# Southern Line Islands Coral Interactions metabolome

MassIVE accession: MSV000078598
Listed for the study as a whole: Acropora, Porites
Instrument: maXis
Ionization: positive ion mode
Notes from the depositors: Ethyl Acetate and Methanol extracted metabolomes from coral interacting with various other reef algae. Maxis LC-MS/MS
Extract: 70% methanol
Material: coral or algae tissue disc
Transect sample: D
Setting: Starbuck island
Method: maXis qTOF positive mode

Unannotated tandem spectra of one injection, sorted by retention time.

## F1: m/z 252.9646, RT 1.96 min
(234.9496 100),(198.9305 83),(236.9472 54),(216.9243 30),(212.9187 30),(204.1017 29),(192.9803 27),(105.0735 26),(214.9565 26),(109.0667 25),(216.9317 25),(194.9039 24),(164.9921 23),(204.9243 23),(121.1028 21),(138.9772 21),(235.7920 21),(191.9063 20)

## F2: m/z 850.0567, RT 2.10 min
(808.0009 100),(808.9983 29),(693.6762 23),(115.0327 21),(674.6591 20),(716.6879 19),(793.2869 19),(739.8206 18),(403.0367 17),(810.0349 17),(667.8163 16),(606.8985 14),(588.0809 13),(850.0569 11),(702.6269 8),(812.6030 5)

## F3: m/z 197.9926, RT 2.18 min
(138.9514 100),(156.9639 100),(174.9744 88),(106.9960 84),(158.9661 40),(157.9564 38),(116.9361 37),(180.1079 32),(192.9969 32),(116.9760 32),(138.0566 32),(134.9384 31),(166.9537 29),(193.9798 29),(136.9235 28),(158.0014 26),(176.9724 24),(178.9798 24)

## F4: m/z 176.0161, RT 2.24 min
(156.9619 100),(138.9504 94),(158.9687 61),(152.9534 46),(124.9795 44),(140.9646 39),(106.9898 37),(149.0334 36),(154.9516 35),(47.0518 34),(120.9233 34),(115.9718 33),(123.9515 33),(128.0037 32),(122.8813 30),(137.0249 28),(157.9640 28),(120.9386 26)

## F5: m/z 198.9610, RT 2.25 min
(174.9736 100),(156.9676 74),(176.9884 65),(138.9514 58),(175.9775 54),(151.0545 43),(153.9499 42),(116.9749 38),(158.9712 37),(140.9591 35),(142.9566 34),(110.8428 33),(168.9709 33),(194.9902 33),(115.9632 32),(139.0078 32),(150.9567 32),(134.9408 30)

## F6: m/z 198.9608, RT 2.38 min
(138.9525 100),(156.9718 86),(156.9622 71),(120.9530 51),(134.9415 47),(174.9765 40),(133.0791 35),(170.9663 34),(96.9399 32),(101.9331 32),(192.9914 32),(168.9709 32),(139.9527 31),(135.9414 30),(158.8783 30),(168.9527 30),(117.9326 29),(106.9919 27)

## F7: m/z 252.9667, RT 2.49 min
(200.9238 100),(234.9502 74),(216.9342 73),(164.9256 54),(198.9334 50),(218.9337 47),(236.9285 43),(143.9482 42),(150.9077 42),(174.8921 41),(185.0426 40),(160.9118 38),(199.9319 38),(194.9539 36),(235.9495 36),(156.9773 35),(168.9242 35),(180.9181 34)

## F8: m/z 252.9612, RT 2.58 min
(216.9430 100),(234.9499 78),(198.9306 41),(100.9548 27),(149.0285 27),(165.8983 23),(198.9678 23),(218.9346 23),(199.9329 23),(132.0021 21),(145.0967 21),(147.1127 21),(179.0836 21),(236.9455 21),(116.0618 20),(166.9665 20),(235.9422 19),(185.9263 18)

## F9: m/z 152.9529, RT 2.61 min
(116.9334 100),(129.0145 29),(110.0104 26),(107.0516 25),(97.9912 25),(123.0888 24),(128.0149 23)

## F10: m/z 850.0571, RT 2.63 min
(808.0039 100),(633.4142 24),(807.5928 20),(850.0454 20),(809.0375 19),(808.9926 19),(809.9783 18),(806.7415 17),(768.7414 15),(673.6876 12),(786.6747 11),(842.8766 9),(624.6735 8),(810.2332 7),(814.0108 6),(808.2177 6)

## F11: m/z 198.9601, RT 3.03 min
(138.9555 100),(140.9581 87),(156.9627 67),(120.9496 49),(174.9733 43),(166.9622 40),(113.9636 34),(114.9516 33),(122.9519 30),(146.9704 30),(135.9460 29),(176.9763 29),(116.9340 21),(117.0718 15),(168.9941 14)

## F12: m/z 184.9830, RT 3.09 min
(156.9775 100),(118.9811 46),(84.9452 40),(100.9557 38),(116.9711 38),(148.9663 33),(115.9627 32),(124.9729 31),(176.9832 31),(138.9567 29),(120.9540 27),(98.9590 26),(129.0688 26),(182.9855 24),(97.9715 23),(127.9407 23),(95.0853 19),(118.9660 19)

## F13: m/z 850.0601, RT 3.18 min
(808.0042 100),(809.0026 52),(720.6735 42),(493.8588 35),(602.2394 32),(809.9950 31),(668.7989 30),(724.6114 29),(691.8163 26),(808.0785 25),(444.2359 23),(457.8209 22),(492.8508 21),(847.7776 12),(810.7259 10)

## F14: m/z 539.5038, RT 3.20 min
(507.5052 100),(498.4964 66),(480.4819 50),(451.4915 39),(413.1607 29),(451.3285 28),(408.8312 28),(442.9784 27),(489.4939 26),(442.4792 26),(499.8437 26),(480.9930 23),(509.9958 23),(498.5896 22),(516.4933 21),(443.4885 20),(498.9980 19),(534.9567 19)

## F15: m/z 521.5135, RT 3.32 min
(451.4910 100),(386.4779 73),(498.4970 67),(442.4695 63),(433.4828 52),(451.9881 43),(406.1111 41),(519.0247 40),(324.0559 40),(439.3579 36),(507.5077 36),(441.4924 36),(432.3771 35),(489.4895 34),(480.4822 33),(339.9720 33),(498.6605 33),(508.4819 33)

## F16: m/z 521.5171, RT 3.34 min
(442.4952 100),(451.4874 97),(507.4984 94),(498.4904 74),(499.9902 45),(468.4862 43),(516.5214 41),(508.5043 40),(435.3661 39),(498.7315 39),(480.8225 38),(499.0116 38),(451.9967 36),(507.9978 35),(480.9840 35),(480.4881 34),(364.9169 33),(435.4658 33)

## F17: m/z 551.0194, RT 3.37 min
(117.9605 100),(236.0152 42),(480.4649 38),(115.9666 37),(413.2578 37),(499.8302 35),(204.9528 33),(394.9740 33),(184.9534 32),(532.2073 30),(371.8390 30),(115.9911 28),(392.8173 26),(425.8013 26),(478.9479 25),(455.8343 23),(463.2240 21),(476.7985 21)

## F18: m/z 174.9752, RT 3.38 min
(138.9508 100),(174.9738 71),(140.9575 69),(122.9478 55),(156.9637 40),(124.9795 39),(121.9497 32),(134.9449 31),(168.9708 30),(157.9584 29),(116.9792 27),(119.0592 27),(106.9918 24),(48.9226 23),(135.0008 22),(116.9318 22),(120.9539 19),(158.9656 17)

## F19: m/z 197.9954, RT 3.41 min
(174.9727 100),(138.9614 71),(120.9547 61),(176.9863 45),(106.9939 41),(159.9640 39),(144.9218 34),(140.9527 33),(156.9651 32),(164.9359 31),(134.9454 28),(148.9702 26),(122.9475 26),(175.9704 25),(118.9442 24),(114.9474 23),(139.0664 20),(139.1087 20)

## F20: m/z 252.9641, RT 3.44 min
(198.9259 100),(234.9496 92),(216.9416 63),(147.9615 47),(191.9423 45),(134.9462 37),(125.0219 36),(199.9378 33),(226.2214 33),(248.9382 33),(168.9787 30),(217.9552 30),(199.9153 29),(174.1009 29),(227.1024 29),(229.9969 24),(235.9512 22),(236.8938 12)

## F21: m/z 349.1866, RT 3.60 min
(349.1875 100),(215.9352 38),(169.1364 33),(189.0441 31),(232.9765 31),(331.8776 29),(137.1065 28),(283.8338 28),(298.8965 27),(276.9021 26),(136.0737 26),(259.1588 25),(255.9104 22),(304.2122 21),(226.0177 21),(194.0990 20),(305.8355 17),(234.9004 13)

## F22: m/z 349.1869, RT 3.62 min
(349.1829 100),(302.0152 17),(147.0790 15),(190.0936 14),(303.3657 14),(112.1078 13),(291.0481 13),(277.9927 12),(280.9740 12),(241.9627 12),(212.9158 11),(283.1535 11),(250.9959 11),(165.0356 10),(251.1820 8),(266.9967 8),(287.1294 8),(286.9037 8)

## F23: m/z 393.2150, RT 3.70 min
(393.2115 100),(149.0234 16),(140.8795 8),(350.8619 6),(205.1295 6),(264.0939 6),(313.3683 6),(343.3457 6),(189.1179 5),(332.1749 5),(121.0262 5),(95.9060 5),(313.1323 5),(231.0847 5),(352.8593 5),(330.9246 5),(364.2026 5),(131.0457 4)

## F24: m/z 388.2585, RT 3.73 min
(205.1333 100),(178.1210 65),(149.0228 59),(253.9306 35),(359.2550 34),(191.0635 33),(278.1222 33),(180.9717 31),(268.9418 30),(345.2624 30),(133.0997 29),(382.9043 29),(245.9542 27),(285.9232 27),(309.1825 27),(206.1313 26),(267.9765 25),(133.0813 24)

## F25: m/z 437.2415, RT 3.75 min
(420.2219 100),(291.8943 76),(185.1239 73),(197.0215 73),(147.0887 71),(236.1589 71),(268.9843 69),(290.8988 68),(337.8799 68),(416.8586 68),(366.8664 66),(341.9788 64),(360.8678 63),(206.1427 58),(295.1952 58),(296.8663 58),(435.2335 58),(329.1746 56)

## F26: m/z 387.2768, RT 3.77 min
(205.1317 100),(178.1210 42),(206.1341 14),(349.8488 12),(253.1100 11),(61.0289 9),(205.1810 9),(292.8541 9),(97.0733 8),(331.2001 8),(121.0350 7),(245.8732 7),(149.0208 7),(203.1447 7),(297.2335 7),(127.0732 7),(223.1342 6),(267.1660 6)

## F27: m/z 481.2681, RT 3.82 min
(481.2623 100),(443.1250 14),(205.0925 12),(330.9717 11),(189.0523 11),(388.8785 10),(475.1702 10),(127.1135 9),(361.0682 9),(387.7842 9),(397.8510 9),(362.3665 9),(416.9235 9),(343.3752 8),(180.8833 8),(437.8325 8),(479.2485 8),(338.9857 7)

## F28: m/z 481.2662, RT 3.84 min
(481.2630 100),(389.8605 4),(240.0409 3),(295.0996 3),(364.1231 3),(204.0990 3),(320.9216 3),(445.6888 3),(378.8028 3),(366.9657 2),(441.3046 2),(218.8964 2),(301.9151 2),(387.9687 2),(450.2511 2),(347.8488 2),(111.0462 2),(427.4666 2)

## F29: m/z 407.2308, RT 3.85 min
(223.1111 100),(333.2279 98),(149.0894 88),(278.3315 88),(97.0654 86),(247.0450 86),(323.2219 84),(169.0589 82),(146.1176 80),(276.1740 76),(140.1553 74),(167.1184 74),(226.9133 74),(268.1624 74),(405.2064 74),(317.3270 71),(165.1226 67),(225.1120 63)

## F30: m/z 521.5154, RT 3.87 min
(498.4970 100),(507.5023 90),(442.4848 74),(443.0288 64),(480.4775 63),(177.1182 62),(507.9870 59),(499.9906 58),(442.5102 57),(508.4957 56),(424.4688 55),(451.9758 54),(479.9844 54),(424.9846 53),(433.4749 52),(395.4846 50),(461.0079 50),(498.9945 50)
